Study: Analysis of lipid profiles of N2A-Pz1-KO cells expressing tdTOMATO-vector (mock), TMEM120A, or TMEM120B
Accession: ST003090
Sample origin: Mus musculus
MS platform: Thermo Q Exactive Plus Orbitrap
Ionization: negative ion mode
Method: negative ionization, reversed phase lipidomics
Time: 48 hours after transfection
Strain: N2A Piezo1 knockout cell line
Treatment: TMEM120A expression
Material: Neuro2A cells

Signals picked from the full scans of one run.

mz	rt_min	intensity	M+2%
808.536	12.41	3.9e4	-
414.308	12.42	2.8e5	-
720.916	12.42	1.4e5	-
860.531	12.42	1.2e5	-
265.048	12.42	6.2e4	-
880.559	12.42	6.2e4	-
306.027	12.42	5.7e4	-
495.303	12.42	4.9e4	-
210.987	12.42	4.0e4	-
285.035	12.43	2.0e5	-
427.390	12.43	7.5e4	-
555.289	12.43	5.7e4	-
596.283	12.43	4.0e4	-
830.570	12.44	1.6e5	-
759.521	12.44	1.5e5	-
916.527	12.44	1.3e5	-
608.320	12.44	7.5e4	-
782.448	12.44	7.0e4	-
775.562	12.44	6.9e4	-
345.256	12.44	6.7e4	-
905.559	12.44	5.6e4	-
238.037	12.44	4.5e4	-
253.144	12.44	4.5e4	-
447.060	12.44	4.0e4	-
288.292	12.44	3.9e4	-
218.032	12.45	2.9e5	-
827.557	12.45	6.6e4	-
315.254	12.45	5.9e4	-
837.281	12.45	5.4e4	-
663.441	12.45	4.3e4	-
760.348	12.45	9.5e4	-
804.482	12.45	4.1e4	-
806.499	12.46	3.1e5	-
359.296	12.46	1.1e5	-
780.482	12.46	1.0e5	-
372.317	12.46	6.4e4	-
989.541	12.46	5.8e4	-
401.344	12.46	5.6e4	-
202.940	12.46	5.4e4	-
986.558	12.46	5.0e4	-
483.262	12.46	4.1e4	-
782.500	12.47	2.7e5	-
373.313	12.47	2.1e5	-
537.488	12.47	1.1e5	-
910.568	12.47	9.5e4	-
830.526	12.47	9.0e4	-
760.552	12.47	8.7e4	-
608.393	12.47	4.4e4	-
692.452	12.47	4.3e4	-
701.439	12.48	1.7e5	-
522.322	12.48	4.6e4	-
941.497	12.48	4.5e4	-
1047.542	12.49	1.2e5	-
736.478	12.49	4.9e4	-
680.496	12.49	4.8e4	-
343.266	12.49	3.9e4	-
781.485	12.50	5.1e4	-
808.572	12.50	4.5e4	-
267.160	12.50	3.9e4	-
827.507	12.51	8.5e4	-
845.538	12.51	5.7e4	-
481.021	12.51	4.6e4	-
759.503	12.52	2.9e5	-
1179.738	12.52	2.3e5	33
829.523	12.52	1.9e5	-
361.257	12.52	1.7e5	-
797.536	12.52	1.7e5	-
387.026	12.52	1.5e5	-
815.555	12.52	1.3e5	-
204.942	12.52	1.0e5	-
381.337	12.52	9.5e4	-
679.493	12.52	9.2e4	-
769.505	12.52	9.2e4	-
383.316	12.52	8.9e4	-
828.481	12.52	5.6e4	-
897.559	12.52	4.1e4	-
793.525	12.52	8.1e4	-
696.374	12.52	4.9e4	-
581.364	12.52	3.9e4	-
500.341	12.52	3.8e4	-
507.478	12.53	1.3e5	-
904.555	12.53	9.2e4	-
848.569	12.53	7.3e4	-
635.453	12.54	1.4e5	-
844.642	12.54	6.9e4	-
923.553	12.54	4.0e4	-
264.160	12.54	3.9e4	-
921.554	12.55	7.8e4	-
206.007	12.55	7.1e4	-
549.392	12.55	7.0e4	-
733.503	12.55	6.4e4	-
878.616	12.55	4.3e4	-
642.495	12.55	4.1e4	-
752.538	12.55	3.9e4	-
739.541	12.56	2.0e5	-
840.555	12.56	1.2e5	-
499.337	12.56	1.1e5	-
270.252	12.56	6.3e4	-
637.391	12.56	5.3e4	-
397.313	12.56	4.9e4	-
721.487	12.56	4.5e4	-
770.507	12.56	4.2e4	-
714.467	12.57	4.9e4	-
263.950	12.57	3.9e4	-
832.515	12.58	3.0e5	-
655.421	12.58	2.3e5	-
920.550	12.58	1.7e5	-
360.261	12.58	8.9e4	-
441.320	12.58	7.3e4	-
417.298	12.58	6.3e4	-
891.523	12.58	5.6e4	-
938.545	12.58	5.3e4	-
733.924	12.58	5.2e4	-
1002.555	12.58	5.0e4	-
728.457	12.58	4.9e4	-
945.515	12.58	4.8e4	-
453.406	12.58	2.1e5	-
720.482	12.58	8.9e4	-
960.768	12.58	7.5e4	-
861.544	12.59	2.8e5	-
778.526	12.59	1.9e5	-
722.498	12.59	1.2e5	-
799.534	12.59	8.9e4	-
636.456	12.59	6.7e4	-
777.548	12.59	5.9e4	-
440.324	12.59	4.3e4	-
327.180	12.59	4.2e4	-
854.499	12.59	4.2e4	-
468.282	12.59	4.0e4	-
205.087	12.59	3.9e4	-
847.537	12.60	3.0e5	-
708.447	12.60	2.8e5	-
821.536	12.60	2.0e5	-
636.388	12.60	1.5e5	-
795.520	12.60	1.4e5	-
712.470	12.60	1.3e5	-
900.522	12.60	1.3e5	-
656.425	12.60	1.2e5	-
403.323	12.60	9.5e4	-
880.535	12.60	5.2e4	-
806.557	12.60	4.3e4	-
935.552	12.61	2.6e5	-
867.542	12.61	1.3e5	-
257.240	12.61	8.7e4	-
820.543	12.61	8.0e4	-
203.946	12.61	6.4e4	-
734.425	12.61	4.3e4	-
798.532	12.62	1.5e5	-
364.322	12.62	8.1e4	-
299.006	12.62	5.0e4	-
900.563	12.62	4.8e4	-
466.310	12.62	4.5e4	-
871.537	12.63	2.6e5	-
776.545	12.63	2.0e5	-
796.573	12.63	1.2e5	-
748.478	12.63	9.8e4	-
873.462	12.63	7.3e4	-
727.454	12.63	7.2e4	-
993.556	12.63	6.9e4	-
866.570	12.63	5.3e4	-
796.521	12.63	5.3e4	-
831.498	12.63	4.2e4	-
936.556	12.64	1.6e5	-
823.536	12.64	1.1e5	-
680.416	12.64	8.0e4	-
691.493	12.64	6.1e4	-
850.547	12.64	5.8e4	-
313.078	12.64	5.3e4	-
755.551	12.64	4.7e4	-
819.541	12.64	1.6e5	-
937.542	12.64	8.0e4	-
397.332	12.65	1.7e5	-
718.504	12.65	8.7e4	-
693.492	12.65	6.2e4	-
271.191	12.65	6.0e4	-
959.023	12.65	5.2e4	-
761.536	12.66	9.0e4	-
255.197	12.66	8.4e4	-
735.522	12.66	6.6e4	-
785.536	12.66	5.3e4	-
735.465	12.66	4.4e4	-
841.573	12.67	2.3e5	-
941.542	12.67	1.7e5	-
291.989	12.67	4.4e4	-
925.544	12.67	4.3e4	-
225.061	12.67	3.8e4	-
692.488	12.69	1.3e5	-
739.489	12.69	1.0e5	-
469.390	12.69	8.9e4	-
893.557	12.69	8.0e4	-
1000.547	12.69	5.2e4	-
691.440	12.69	4.9e4	-
226.058	12.70	2.3e5	-
942.545	12.70	9.0e4	-
830.497	12.70	5.6e4	-
821.581	12.70	5.1e4	-
745.551	12.70	4.7e4	-
362.261	12.70	4.4e4	-
662.403	12.71	8.7e4	-
961.570	12.71	5.5e4	-
425.363	12.71	4.2e4	-
685.202	12.71	3.9e4	-
999.543	12.71	1.1e5	-
919.545	12.71	8.9e4	-
1063.691	12.71	6.8e4	-
872.566	12.71	4.4e4	-
716.376	12.71	3.8e4	-
323.295	12.72	2.4e5	-
951.562	12.72	7.8e4	-
706.431	12.72	6.5e4	-
233.082	12.72	6.2e4	-
478.318	12.72	6.1e4	-
700.382	12.72	5.9e4	-
935.257	12.72	5.5e4	-
958.522	12.72	4.4e4	-
766.563	12.72	4.3e4	-
897.552	12.73	1.8e5	-
1123.714	12.73	1.3e5	-
734.462	12.73	7.3e4	-
734.498	12.73	4.7e4	-
803.508	12.73	4.2e4	-
1125.720	12.73	4.0e4	-
938.571	12.74	1.6e5	-
804.541	12.74	1.2e5	-
792.520	12.74	9.2e4	-
744.519	12.74	7.9e4	-
979.557	12.74	4.2e4	-
688.457	12.74	4.1e4	-
845.539	12.75	2.4e5	-
926.537	12.75	9.4e4	-
920.514	12.75	6.4e4	-
671.465	12.76	2.1e5	-
865.505	12.76	6.0e4	-
318.254	12.76	4.8e4	-
431.355	12.76	4.7e4	-
706.512	12.76	4.3e4	-
986.782	12.76	4.0e4	-
937.568	12.77	2.8e5	-
808.573	12.77	1.3e5	-
1124.718	12.77	7.6e4	-
939.575	12.77	6.2e4	-
842.521	12.77	4.9e4	-
605.455	12.77	1.3e5	-
822.588	12.77	9.8e4	-
825.550	12.77	7.9e4	-
846.541	12.77	6.5e4	-
794.557	12.77	6.3e4	-
704.452	12.77	6.2e4	-
1133.697	12.77	6.2e4	-
927.541	12.77	5.5e4	-
905.559	12.77	5.0e4	-
1194.720	12.77	5.0e4	-
633.450	12.77	4.9e4	-
1025.559	12.78	2.0e5	-
864.502	12.78	1.3e5	-
267.144	12.78	5.1e4	-
911.527	12.78	5.0e4	-
315.254	12.78	4.8e4	-
425.400	12.78	4.2e4	-
412.285	12.78	4.2e4	-
946.532	12.78	3.8e4	-
666.398	12.79	1.5e5	-
738.485	12.79	1.1e5	-
749.574	12.79	9.7e4	-
750.541	12.79	9.0e4	-
847.555	12.79	8.8e4	-
919.510	12.79	5.2e4	-
492.889	12.79	4.0e4	-
407.295	12.80	2.8e5	-
215.092	12.80	4.3e4	-
564.344	12.81	2.7e5	-
520.351	12.81	1.8e5	-
765.506	12.81	8.6e4	-
847.447	12.81	7.7e4	-
593.406	12.81	7.6e4	-
1005.572	12.81	6.7e4	-
695.467	12.81	6.4e4	-
495.405	12.81	6.0e4	-
1193.717	12.81	5.7e4	-
606.458	12.81	5.1e4	-
881.556	12.81	4.7e4	-
756.566	12.81	4.7e4	-
665.503	12.81	4.5e4	-
959.527	12.81	4.2e4	-
622.373	12.82	2.2e5	-
501.358	12.82	9.3e4	-
991.556	12.82	8.3e4	-
346.177	12.82	8.2e4	-
694.431	12.82	7.8e4	-
213.150	12.82	6.0e4	-
968.612	12.82	5.8e4	-
799.584	12.82	4.9e4	-
962.481	12.82	4.6e4	-
891.581	12.82	4.2e4	-
522.322	12.82	3.9e4	-
787.551	12.83	2.0e5	-
705.508	12.83	9.0e4	-
361.311	12.83	8.9e4	-
257.240	12.83	8.4e4	-
795.540	12.83	7.8e4	-
830.573	12.83	6.6e4	-
569.453	12.83	6.1e4	-
788.977	12.83	5.2e4	-
201.113	12.83	4.8e4	-
1082.688	12.83	4.6e4	-
1027.565	12.83	4.4e4	-
202.940	12.83	4.1e4	-
264.160	12.83	3.9e4	-
566.479	12.83	1.4e5	-
293.179	12.83	6.3e4	-
211.134	12.83	6.2e4	-
286.000	12.83	5.9e4	-
408.299	12.84	7.9e4	-
986.481	12.84	7.4e4	-
507.478	12.84	4.6e4	-
823.591	12.84	4.5e4	-
859.608	12.85	1.5e5	-
340.203	12.85	9.6e4	-
650.327	12.85	9.3e4	-
822.533	12.85	7.4e4	-
445.368	12.85	6.5e4	-
1029.572	12.85	5.6e4	-
201.941	12.85	4.8e4	-
298.156	12.85	4.7e4	-
884.719	12.85	4.6e4	-
929.559	12.86	1.0e5	-
467.303	12.86	5.3e4	-
659.465	12.86	5.2e4	-
853.567	12.86	4.6e4	-
734.932	12.87	2.6e5	-
749.537	12.87	2.4e5	-
1049.558	12.87	1.8e5	-
721.483	12.87	8.5e4	-
820.572	12.87	5.9e4	-
233.045	12.87	5.4e4	-
271.228	12.87	4.5e4	-
228.205	12.88	5.3e4	-
629.464	12.88	5.3e4	-
694.468	12.88	4.9e4	-
812.547	12.89	2.9e5	-
650.440	12.89	8.5e4	-
985.479	12.89	8.3e4	-
257.240	12.89	7.8e4	-
961.479	12.89	6.1e4	-
943.515	12.89	5.8e4	-
983.531	12.89	4.3e4	-
738.567	12.89	4.0e4	-
354.346	12.90	1.7e5	-
938.516	12.90	8.5e4	-
837.281	12.90	6.1e4	-
267.160	12.90	5.4e4	-
826.571	12.90	4.9e4	-
457.426	12.90	4.9e4	-
279.163	12.90	4.1e4	-
351.327	12.90	3.1e5	-
822.560	12.90	2.6e5	54
731.524	12.90	2.0e5	-
565.462	12.90	8.1e4	-
389.270	12.90	5.5e4	-
439.415	12.90	5.3e4	-
850.558	12.91	2.1e5	-
762.248	12.91	4.9e4	-
845.558	12.92	1.2e5	-
631.471	12.92	7.4e4	-
474.387	12.92	6.6e4	-
459.367	12.92	6.1e4	-
628.460	12.92	4.8e4	-
1136.715	12.93	9.4e4	-
479.323	12.93	8.5e4	-
778.559	12.93	8.4e4	-
371.317	12.93	7.9e4	-
554.479	12.93	5.9e4	-
415.360	12.93	5.5e4	-
421.299	12.93	5.4e4	-
253.145	12.93	4.6e4	-
903.560	12.93	4.3e4	-
471.442	12.94	1.3e5	-
871.554	12.94	1.2e5	-
993.572	12.94	9.9e4	-
858.554	12.94	5.5e4	-
416.022	12.94	4.8e4	-
968.612	12.94	4.6e4	-
233.045	12.94	4.4e4	-
707.524	12.95	2.2e5	-
416.323	12.95	1.7e5	38
473.384	12.95	1.6e5	-
567.446	12.95	1.3e5	-
691.474	12.95	1.2e5	-
770.536	12.95	6.6e4	-
475.030	12.95	5.8e4	-
848.605	12.95	4.6e4	-
215.129	12.95	4.3e4	-
729.470	12.96	2.5e5	-
920.633	12.96	1.6e5	31
372.316	12.96	1.6e5	-
1135.712	12.96	1.2e5	-
825.569	12.96	1.1e5	-
394.302	12.96	8.8e4	-
411.348	12.96	8.2e4	-
255.160	12.96	5.8e4	-
